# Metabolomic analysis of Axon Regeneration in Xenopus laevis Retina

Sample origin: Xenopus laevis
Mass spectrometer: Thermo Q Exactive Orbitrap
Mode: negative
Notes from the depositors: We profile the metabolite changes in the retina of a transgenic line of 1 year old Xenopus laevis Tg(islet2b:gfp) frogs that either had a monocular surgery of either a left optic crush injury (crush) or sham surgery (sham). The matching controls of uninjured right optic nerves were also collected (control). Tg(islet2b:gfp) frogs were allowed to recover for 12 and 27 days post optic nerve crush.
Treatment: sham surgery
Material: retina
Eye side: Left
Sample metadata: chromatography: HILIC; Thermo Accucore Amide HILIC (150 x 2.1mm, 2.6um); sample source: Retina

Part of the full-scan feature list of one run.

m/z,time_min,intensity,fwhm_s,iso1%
158.990,3.17,4.2e5,8,-
193.815,3.17,2.9e5,22,-
160.022,3.17,5.3e4,12,-
73.969,3.19,6.7e4,24,-
203.799,3.19,5.5e4,6,-
159.065,3.20,8.3e4,25,-
90.987,3.22,3.6e5,7,-
83.024,3.22,1.5e5,5,-
172.092,3.24,3.4e5,13,-
191.855,3.24,1.2e5,13,-
311.975,3.26,9.0e4,7,-
186.001,3.27,2.2e5,14,-
87.721,3.27,1.2e5,28,-
157.870,3.29,3.7e5,8,-
156.056,3.29,3.2e5,10,-
172.867,3.29,1.1e5,16,-
345.184,3.31,4.2e5,28,29
260.141,3.31,4.2e5,7,-
232.109,3.31,4.0e5,6,-
125.899,3.31,3.6e5,8,-
125.898,3.31,3.2e5,7,-
307.961,3.31,3.2e5,8,-
159.869,3.31,2.7e5,6,-
139.896,3.31,2.4e5,7,-
312.732,3.31,2.3e5,5,-
309.959,3.31,1.9e5,9,-
127.896,3.31,1.8e5,6,-
144.893,3.31,1.7e5,9,-
118.013,3.31,1.6e5,13,-
229.791,3.31,1.5e5,6,-
310.734,3.31,1.4e5,4,-
246.805,3.31,1.3e5,6,-
316.727,3.31,1.2e5,5,-
267.748,3.31,1.2e5,8,-
191.928,3.31,9.9e4,12,-
161.071,3.31,9.9e4,29,-
422.230,3.31,9.6e4,24,-
233.931,3.31,9.0e4,9,-
130.014,3.31,8.7e4,8,-
245.947,3.31,8.3e4,12,-
216.877,3.31,5.4e4,10,-
144.942,3.31,5.3e4,9,-
231.931,3.33,2.2e5,9,-
187.928,3.33,1.7e5,12,-
144.894,3.33,1.7e5,5,-
179.862,3.33,1.4e5,13,-
219.090,3.33,1.3e5,25,-
789.488,3.33,8.5e4,17,-
180.813,3.33,6.6e4,8,-
188.933,3.34,4.0e5,7,-
232.764,3.34,3.1e5,5,-
234.761,3.34,3.0e5,4,-
177.865,3.34,2.9e5,9,-
230.766,3.34,2.7e5,5,-
145.941,3.34,2.3e5,6,-
233.827,3.34,2.0e5,4,-
231.829,3.34,1.7e5,7,-
194.924,3.34,1.7e5,5,-
214.880,3.34,1.6e5,13,-
152.925,3.34,1.4e5,9,-
258.916,3.34,1.2e5,7,-
180.812,3.34,1.1e5,6,-
170.870,3.34,1.1e5,16,-
789.459,3.34,1.1e5,18,-
498.785,3.34,1.0e5,9,-
352.854,3.34,1.0e5,6,-
138.005,3.34,8.8e4,9,-
138.019,3.34,8.4e4,38,-
158.071,3.34,8.3e4,9,-
247.128,3.34,6.2e4,12,-
170.071,3.34,6.0e4,7,-
336.859,3.36,1.4e5,9,-
108.934,3.36,1.3e5,8,-
135.075,3.38,3.7e5,10,-
180.899,3.38,3.1e5,12,-
131.034,3.38,2.1e5,8,-
143.034,3.38,8.5e4,29,-
127.014,3.38,6.2e4,12,-
164.102,3.40,2.3e5,34,-
182.896,3.40,1.1e5,14,-
136.909,3.40,8.3e4,9,-
90.990,3.41,2.5e5,6,-
91.007,3.43,4.0e5,4,-
90.979,3.43,3.4e5,12,-
264.136,3.43,1.9e5,15,-
789.482,3.43,8.5e4,9,-
173.108,3.43,6.9e4,10,-
166.832,3.43,6.6e4,5,-
90.996,3.45,4.3e5,13,-
172.092,3.45,3.7e5,4,-
91.012,3.45,3.6e5,28,-
159.869,3.45,2.5e5,8,-
90.933,3.45,9.0e4,9,-
91.033,3.45,7.6e4,17,-
91.030,3.45,6.6e4,10,-
91.009,3.47,4.0e5,21,-
138.012,3.47,6.9e4,22,-
178.880,3.47,5.8e4,16,-
113.023,3.47,5.8e4,10,-
220.100,3.48,6.8e4,7,-
156.056,3.50,2.8e5,7,-
212.979,3.50,2.0e5,88,-
789.460,3.50,1.4e5,9,-
172.095,3.50,1.1e5,17,-
211.065,3.50,7.2e4,12,-
161.842,3.50,4.8e4,9,-
236.096,3.52,6.7e4,19,-
117.055,3.52,5.4e4,23,-
339.200,3.53,5.3e4,23,-
144.976,3.53,5.1e4,8,-
257.053,3.55,1.3e5,7,-
71.013,3.57,3.3e5,22,-
84.008,3.57,2.5e5,14,-
196.842,3.57,2.3e5,22,-
209.068,3.57,2.1e5,22,-
140.985,3.57,1.4e5,27,-
172.110,3.57,9.3e4,10,-
433.236,3.57,8.6e4,10,-
261.144,3.57,8.5e4,18,-
194.988,3.57,8.4e4,16,-
469.713,3.57,7.1e4,14,-
321.103,3.57,6.6e4,9,-
87.723,3.57,5.7e4,7,-
148.006,3.59,2.8e5,5,-
139.001,3.59,2.8e5,14,-
381.160,3.59,2.2e5,13,-
198.808,3.59,1.9e5,24,-
441.681,3.59,1.9e5,8,-
68.994,3.59,1.5e5,25,-
200.805,3.59,1.2e5,10,-
87.719,3.59,1.1e5,57,-
231.071,3.59,1.0e5,9,-
443.678,3.59,9.9e4,12,-
383.157,3.59,9.3e4,13,-
300.097,3.59,8.2e4,8,-
467.716,3.59,7.5e4,16,-
471.710,3.59,5.9e4,9,-
157.050,3.59,4.4e4,9,-
82.953,3.60,4.4e5,16,-
439.684,3.60,1.8e5,13,-
196.811,3.60,1.5e5,16,-
144.991,3.60,1.1e5,22,-
206.012,3.60,9.7e4,18,-
311.169,3.60,8.2e4,45,-
129.018,3.60,7.3e4,23,-
73.969,3.60,6.3e4,20,-
166.832,3.60,4.4e4,15,-
111.019,3.62,1.2e5,7,-
126.030,3.62,6.4e4,6,-
127.039,3.62,5.9e4,17,-
90.979,3.64,4.3e5,5,-
90.953,3.64,9.6e4,5,-
259.816,3.66,2.7e5,21,-
91.018,3.66,2.5e5,12,-
91.021,3.66,1.4e5,12,-
128.034,3.66,8.2e4,21,-
128.932,3.66,7.9e4,17,-
256.822,3.66,6.5e4,13,-
135.075,3.67,3.6e5,13,-
91.018,3.67,3.1e5,7,-
116.927,3.67,3.0e5,7,-
167.836,3.67,1.9e5,6,-
169.833,3.67,1.4e5,8,-
115.920,3.67,8.4e4,5,-
90.963,3.67,8.1e4,46,-
144.923,3.69,2.7e5,8,-
81.977,3.69,7.2e4,24,-
170.071,3.69,4.6e4,9,-
135.004,3.71,4.3e4,8,-
186.001,3.73,2.3e5,9,-
156.056,3.73,1.9e5,6,-
228.994,3.73,1.2e5,22,-
220.098,3.73,7.4e4,6,-
193.815,3.74,4.0e5,23,-
128.959,3.74,2.8e5,6,-
258.047,3.74,2.6e5,9,-
198.839,3.74,1.4e5,19,-
386.075,3.74,1.3e5,6,-
328.128,3.74,1.1e5,20,-
211.065,3.74,1.1e5,10,-
293.176,3.74,1.1e5,39,-
203.799,3.74,8.8e4,21,-
130.014,3.74,8.1e4,7,-
220.100,3.74,6.9e4,16,-
155.970,3.74,6.7e4,13,-
993.503,3.74,5.4e4,8,-
90.979,3.78,3.6e5,4,-
91.040,3.78,8.4e4,35,-
83.024,3.80,5.3e4,8,-
138.859,3.81,4.1e5,4,-
145.050,3.83,4.4e5,24,-
135.075,3.83,4.1e5,13,-
125.023,3.83,1.2e5,18,-
87.718,3.83,8.9e4,49,-
194.066,3.83,7.8e4,14,-
158.082,3.83,5.8e4,27,-
90.518,3.85,1.0e5,25,-
162.019,3.85,6.4e4,5,-
311.975,3.85,5.9e4,13,-
197.923,3.85,5.5e4,5,-
